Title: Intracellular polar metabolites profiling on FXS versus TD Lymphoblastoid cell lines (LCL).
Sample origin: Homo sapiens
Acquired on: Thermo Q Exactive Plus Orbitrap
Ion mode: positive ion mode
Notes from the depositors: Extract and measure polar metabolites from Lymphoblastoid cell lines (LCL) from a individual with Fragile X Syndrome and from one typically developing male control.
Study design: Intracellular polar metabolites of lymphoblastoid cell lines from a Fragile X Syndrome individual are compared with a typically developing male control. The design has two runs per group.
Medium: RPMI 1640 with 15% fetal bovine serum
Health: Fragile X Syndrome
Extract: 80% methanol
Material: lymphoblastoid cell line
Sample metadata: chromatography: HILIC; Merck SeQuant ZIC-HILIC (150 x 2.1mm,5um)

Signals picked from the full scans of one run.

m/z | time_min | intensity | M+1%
201.164 | 7.94 | 7.6e4 | -
180.044 | 7.94 | 7.3e4 | -
392.034 | 7.94 | 5.5e4 | -
132.125 | 7.96 | 2.6e5 | -
194.077 | 7.96 | 1.4e5 | -
165.068 | 7.96 | 1.3e5 | -
381.079 | 7.96 | 1.1e5 | -
167.107 | 7.96 | 1.1e5 | -
259.107 | 7.96 | 9.4e4 | -
168.138 | 7.96 | 7.0e4 | -
388.180 | 7.96 | 5.9e4 | -
95.086 | 7.96 | 5.2e4 | -
132.098 | 7.99 | 1.8e5 | -
362.083 | 7.99 | 1.4e5 | -
309.129 | 7.99 | 8.8e4 | -
283.110 | 7.99 | 6.9e4 | -
204.226 | 7.99 | 6.3e4 | -
105.104 | 7.99 | 4.5e4 | -
370.052 | 8.01 | 1.6e5 | -
169.986 | 8.04 | 2.2e5 | -
340.153 | 8.04 | 9.5e4 | -
191.040 | 8.04 | 8.4e4 | -
192.039 | 8.06 | 1.1e5 | -
768.121 | 8.06 | 8.8e4 | -
151.035 | 8.06 | 8.3e4 | -
151.048 | 8.08 | 1.2e5 | -
301.127 | 8.08 | 1.0e5 | -
248.035 | 8.08 | 8.1e4 | -
164.107 | 8.08 | 7.8e4 | -
239.128 | 8.08 | 6.8e4 | -
289.162 | 8.11 | 3.4e5 | -
94.066 | 8.11 | 3.4e5 | -
215.154 | 8.11 | 3.0e5 | -
157.080 | 8.11 | 2.8e5 | -
156.042 | 8.11 | 2.6e5 | -
107.061 | 8.11 | 2.5e5 | -
73.790 | 8.11 | 1.9e5 | -
125.107 | 8.11 | 1.7e5 | -
185.032 | 8.11 | 1.6e5 | -
99.092 | 8.11 | 1.5e5 | -
129.139 | 8.11 | 1.5e5 | -
316.126 | 8.11 | 1.5e5 | -
251.185 | 8.11 | 1.2e5 | -
126.091 | 8.11 | 9.4e4 | -
142.134 | 8.11 | 9.3e4 | -
142.123 | 8.11 | 5.7e4 | -
166.123 | 8.11 | 5.2e4 | -
150.091 | 8.11 | 4.9e4 | -
229.118 | 8.13 | 7.1e4 | -
180.102 | 8.13 | 6.5e4 | -
147.065 | 8.15 | 2.5e5 | -
147.092 | 8.15 | 2.4e5 | -
147.132 | 8.15 | 2.1e5 | -
130.064 | 8.15 | 1.8e5 | -
112.040 | 8.15 | 1.4e5 | -
789.130 | 8.15 | 1.1e5 | -
85.042 | 8.15 | 1.1e5 | -
237.164 | 8.15 | 7.4e4 | -
129.332 | 8.15 | 6.6e4 | -
92.017 | 8.18 | 3.2e5 | -
125.071 | 8.18 | 2.3e5 | -
358.164 | 8.18 | 1.9e5 | -
173.092 | 8.18 | 1.1e5 | -
647.134 | 8.18 | 8.7e4 | -
252.144 | 8.18 | 8.6e4 | -
610.085 | 8.18 | 7.8e4 | -
254.211 | 8.18 | 7.4e4 | -
235.041 | 8.18 | 6.7e4 | -
80.050 | 8.20 | 2.0e5 | -
524.056 | 8.20 | 1.5e5 | -
428.036 | 8.20 | 1.5e5 | -
124.042 | 8.20 | 1.2e5 | -
253.032 | 8.20 | 1.1e5 | -
469.070 | 8.20 | 9.4e4 | -
128.082 | 8.20 | 8.0e4 | -
172.074 | 8.20 | 7.5e4 | -
130.774 | 8.20 | 6.7e4 | -
626.080 | 8.20 | 6.2e4 | -
73.902 | 8.20 | 5.1e4 | -
127.021 | 8.23 | 2.7e5 | -
522.120 | 8.23 | 2.4e5 | -
220.081 | 8.23 | 2.1e5 | -
230.044 | 8.23 | 2.0e5 | -
501.066 | 8.23 | 1.2e5 | -
127.019 | 8.23 | 1.2e5 | -
85.029 | 8.23 | 1.2e5 | -
376.051 | 8.23 | 1.0e5 | -
146.213 | 8.23 | 9.3e4 | -
201.164 | 8.23 | 9.2e4 | -
103.087 | 8.23 | 8.4e4 | -
485.070 | 8.23 | 8.3e4 | -
293.145 | 8.23 | 8.1e4 | -
206.147 | 8.23 | 4.9e4 | -
242.175 | 8.23 | 4.9e4 | -
91.030 | 8.23 | 4.7e4 | -
398.020 | 8.23 | 4.1e4 | -
147.063 | 8.25 | 2.0e5 | -
213.160 | 8.25 | 8.3e4 | -
85.052 | 8.25 | 7.5e4 | -
126.018 | 8.27 | 1.7e5 | -
